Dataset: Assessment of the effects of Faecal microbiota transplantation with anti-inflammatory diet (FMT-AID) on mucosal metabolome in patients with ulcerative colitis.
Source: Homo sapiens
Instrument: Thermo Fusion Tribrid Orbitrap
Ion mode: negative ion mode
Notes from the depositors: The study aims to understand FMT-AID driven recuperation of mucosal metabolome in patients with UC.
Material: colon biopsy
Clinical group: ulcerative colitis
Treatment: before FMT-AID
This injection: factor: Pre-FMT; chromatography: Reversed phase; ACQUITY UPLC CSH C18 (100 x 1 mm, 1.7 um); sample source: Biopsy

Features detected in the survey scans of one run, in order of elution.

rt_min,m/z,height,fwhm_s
6.68,136.0403,2.1e4,84
6.68,471.2098,1.7e4,7
6.68,362.1730,1.3e4,16
6.68,199.0591,1.2e4,7
6.68,486.2571,1.2e4,23
6.68,161.0818,1.1e4,21
6.68,293.9713,8.5e3,48
6.68,132.0746,7.9e3,21
6.68,264.0708,7.0e3,16
6.70,261.1246,4.5e4,41
6.70,348.0363,3.6e4,80
6.70,830.3831,2.8e4,7
6.70,444.2467,2.7e4,11
6.70,399.2250,1.9e4,9
6.70,604.2300,1.9e4,9
6.70,389.0410,1.8e4,9
6.70,402.1342,1.8e4,11
6.70,617.2791,1.2e4,9
6.70,438.2360,1.2e4,18
6.70,432.1911,1.1e4,7
6.70,527.2836,1.0e4,7
6.70,292.4625,7.1e3,23
6.70,152.0828,6.9e3,64
6.73,387.2252,5.9e4,11
6.73,417.2357,5.5e4,11
6.73,342.1673,2.2e4,18
6.73,256.0803,1.7e4,9
6.73,415.2201,1.1e4,16
6.73,338.9685,1.0e4,37
6.73,194.0511,7.9e3,20
6.73,116.9315,6.9e3,7
6.76,332.1254,7.3e4,7
6.76,262.0335,4.5e4,43
6.76,149.0243,3.5e4,16
6.76,150.0559,2.9e4,46
6.76,279.0236,2.7e4,41
6.76,369.2145,2.3e4,9
6.76,316.1517,1.5e4,7
6.76,199.0070,1.4e4,194
6.76,524.2342,1.2e4,7
